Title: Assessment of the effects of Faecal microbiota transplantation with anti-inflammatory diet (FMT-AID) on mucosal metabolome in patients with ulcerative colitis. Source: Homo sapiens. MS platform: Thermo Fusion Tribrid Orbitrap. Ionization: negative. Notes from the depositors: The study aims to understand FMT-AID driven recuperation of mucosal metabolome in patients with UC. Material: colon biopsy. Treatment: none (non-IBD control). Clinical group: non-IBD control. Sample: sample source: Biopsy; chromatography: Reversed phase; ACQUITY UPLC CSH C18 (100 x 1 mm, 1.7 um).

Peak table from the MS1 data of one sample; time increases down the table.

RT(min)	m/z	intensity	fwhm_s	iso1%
8.66	390.8745	1.3e4	131	-
8.66	300.9023	1.3e4	190	-
8.66	328.8897	8.9e3	55	-
8.66	287.1501	8.5e3	12	-
8.66	150.9344	6.6e3	11	-
8.69	128.9496	6.4e4	94	-
8.69	152.0352	5.8e4	14	-
8.69	387.0077	3.9e4	9	-
8.69	472.9536	2.6e4	7	-
8.69	403.9978	1.9e4	7	-
8.69	329.1146	1.4e4	11	-
8.69	299.9193	1.4e4	59	-
8.69	301.1196	1.4e4	7	-
8.69	160.9765	1.3e4	110	-
8.69	239.0927	1.1e4	37	-
8.69	153.0556	9.1e3	28	-
8.69	374.9066	8.6e3	27	-
8.69	167.0713	8.6e3	73	-
8.69	122.9754	5.9e3	18	-
8.72	159.1026	7.7e4	9	-
8.72	178.0509	4.1e4	16	-
8.72	362.2187	3.4e4	7	-
8.72	328.9039	3.0e4	68	-
8.72	345.1557	1.9e4	14	-
8.72	407.2079	1.3e4	9	-
8.72	283.1190	1.3e4	23	-
8.72	260.9023	1.3e4	84	-
8.72	112.9878	1.2e4	41	-
8.72	101.9413	1.0e4	50	-
8.72	273.1346	9.5e3	30	-
8.72	266.9193	8.6e3	32	-
8.72	246.9366	7.9e3	211	-
8.72	334.9067	7.5e3	27	-
8.72	248.0725	7.0e3	68	-
8.75	444.1926	3.7e4	7	-
8.75	223.0964	2.1e4	12	-
8.75	394.8911	1.4e4	53	-
8.75	187.0400	1.1e4	11	-
8.75	100.9258	1.1e4	68	-
8.75	287.6119	1.1e4	53	-
8.75	266.0532	8.9e3	23	-
8.75	379.9220	7.0e3	23	-
8.75	526.8492	6.5e3	30	-
8.78	246.0750	3.3e4	59	25
8.78	102.9333	1.9e4	132	-
8.78	458.8619	1.1e4	117	-
8.78	207.0662	9.2e3	16	-
8.78	134.9217	9.1e3	16	-
8.78	357.1921	7.6e3	39	-
8.81	146.9232	5.9e4	59	-
8.81	422.1823	5.4e4	9	-
8.81	491.1382	5.0e4	9	-
8.81	194.9243	4.3e4	176	-
8.81	396.8913	2.2e4	43	-
8.81	238.0776	1.4e4	48	-
8.81	130.9287	1.3e4	14	-
8.81	311.9346	9.9e3	206	-
8.81	169.0142	8.8e3	170	-
8.81	100.9447	8.0e3	39	-
8.81	130.9607	7.8e3	39	-
8.81	324.8825	7.7e3	28	-
8.81	156.0301	6.6e3	16	-
8.81	285.1346	6.6e3	34	-
8.84	316.9481	8.4e4	192	-
8.84	91.0132	4.3e4	16	-
8.84	117.9189	3.4e4	105	-
8.84	265.1084	3.0e4	11	-
8.84	133.9234	2.7e4	108	-
8.84	257.1661	1.8e4	9	-
8.84	187.0070	1.5e4	73	-
8.84	379.1876	1.4e4	9	-
8.84	131.9472	1.2e4	94	-
8.84	343.2128	1.1e4	32	-
8.84	196.9219	9.3e3	36	-
8.84	130.9468	9.1e3	34	-
8.84	259.1553	8.0e3	14	-
8.84	388.8740	7.5e3	34	-
8.84	156.9964	7.3e3	20	-
8.86	110.9756	5.2e4	98	-
8.86	98.9390	4.8e4	130	-
8.86	258.9160	3.2e4	53	-
8.86	185.1183	2.3e4	23	-
8.86	262.9119	1.7e4	82	-
8.86	114.9897	1.5e4	329	-
8.86	255.1240	9.0e3	57	-
8.86	398.8868	9.0e3	30	-
8.86	237.0763	8.9e3	20	-
8.86	183.0299	8.4e3	87	-
8.86	164.0716	8.2e3	135	-
8.86	369.1921	6.9e3	14	-
8.89	99.9256	7.4e4	181	-
8.89	113.9261	5.7e4	110	-
8.89	91.0048	5.1e4	27	-
8.89	132.9424	3.6e4	103	-
8.89	224.0619	1.5e4	41	-
8.89	257.1396	1.3e4	43	-
8.89	89.0256	1.3e4	20	-
8.89	320.8865	1.2e4	66	-
8.89	292.9869	8.4e3	28	-
8.89	100.9221	8.0e3	21	-
8.89	311.9761	7.9e3	9	-
8.89	115.9066	7.4e3	27	-
8.89	232.9352	7.2e3	7	-
8.89	116.9142	6.8e3	27	-
8.92	223.0977	8.7e4	11	11
8.92	239.1290	3.9e4	9	-
8.92	421.1871	3.4e4	7	-
8.92	198.9316	2.5e4	89	-
8.92	257.0491	2.1e4	62	-
8.92	541.2658	1.0e4	9	-
8.92	311.1504	8.3e3	18	-
8.95	329.1906	5.3e4	7	-
8.95	240.0515	3.5e4	14	-
8.95	118.9267	3.2e4	18	-
8.95	385.1870	2.7e4	9	-
8.95	213.0153	2.2e4	41	-
8.95	339.1815	2.0e4	9	-
8.95	302.1975	1.9e4	11	-
8.95	407.2077	1.4e4	11	-
8.95	379.1564	1.2e4	28	-
8.95	267.1239	8.2e3	21	-
8.95	130.9472	7.9e3	12	-
8.95	285.1709	7.5e3	36	-
8.95	155.0349	6.6e3	51	-
8.98	154.9904	3.8e4	7	-
8.98	183.1026	3.4e4	14	-
8.98	102.9318	3.2e4	94	-
8.98	367.1587	1.9e4	34	-
8.98	450.2069	1.7e4	7	-
8.98	471.2426	1.5e4	36	-
8.98	84.9905	1.3e4	254	-
8.98	89.0257	1.0e4	30	-
8.98	227.0918	9.2e3	20	-
8.98	68.9956	9.1e3	66	-
8.98	100.9353	9.0e3	16	-
8.98	233.0672	8.1e3	53	-
8.98	210.0772	7.8e3	28	-
9.01	146.9232	5.2e4	9	-
9.01	166.0509	4.1e4	14	-
9.01	90.9934	3.6e4	27	-
9.01	287.1502	2.8e4	11	-
9.01	213.1133	2.6e4	20	-
9.01	148.9389	1.2e4	130	-
9.01	355.1764	1.1e4	28	-
9.01	393.1719	8.3e3	25	-
9.01	299.1866	8.1e3	21	-
9.01	257.0588	6.9e3	7	-
9.01	197.1183	6.8e3	21	-
9.01	136.0402	6.4e3	28	-
9.01	369.1743	6.4e3	18	-
9.04	514.2849	8.0e4	36	32
9.04	253.1083	6.1e4	11	-
9.04	395.1826	5.7e4	7	-
9.04	524.2997	3.3e4	27	31
9.04	209.0820	2.8e4	9	-
9.04	376.2343	2.0e4	7	-
9.04	341.1794	1.3e4	27	-
9.04	232.9319	1.3e4	60	-
9.04	309.1746	9.9e3	30	-
9.04	289.1482	9.9e3	12	-
9.04	255.1603	9.8e3	28	-
9.04	341.1145	9.7e3	9	-
9.04	178.9573	8.6e3	9	-
9.04	112.9719	8.0e3	91	-
9.04	355.1952	7.5e3	18	-
9.07	462.2993	6.3e4	25	27
9.07	500.2785	5.1e4	32	27
9.07	498.2898	3.9e4	28	-
9.07	313.1651	2.9e4	25	-
9.07	450.2993	2.8e4	25	-
9.07	464.3148	2.6e4	23	-
9.07	571.2892	2.5e4	25	-
9.07	148.9187	2.3e4	192	-
9.07	597.3052	1.9e4	25	-
9.07	415.2258	1.7e4	27	-
9.07	283.1552	1.7e4	16	-
9.07	221.1184	1.7e4	18	-
9.07	197.0203	1.6e4	7	-
9.07	534.3568	1.6e4	20	-
9.07	299.1493	1.5e4	32	-
9.07	480.3099	1.4e4	27	-
9.07	207.0122	1.2e4	57	-
9.07	436.2837	1.2e4	28	-
9.07	747.5667	1.2e4	18	-
9.07	299.0311	1.1e4	14	-
9.07	804.5771	9.7e3	14	-
9.07	409.2362	8.0e3	25	-
9.07	184.0615	7.6e3	32	-
9.07	622.4094	7.5e3	12	-
9.07	371.2078	7.0e3	11	-
9.07	109.0293	6.4e3	21	-
9.07	90.9081	6.4e3	25	-
9.07	194.0459	6.1e3	18	-
9.07	209.1184	5.8e3	25	-
9.10	169.0869	7.4e4	11	-
9.10	173.9261	5.4e4	48	-
9.10	385.2233	4.4e4	7	-
9.10	129.9362	3.6e4	50	-
9.10	179.0713	3.1e4	11	-
9.10	223.1340	2.8e4	9	-
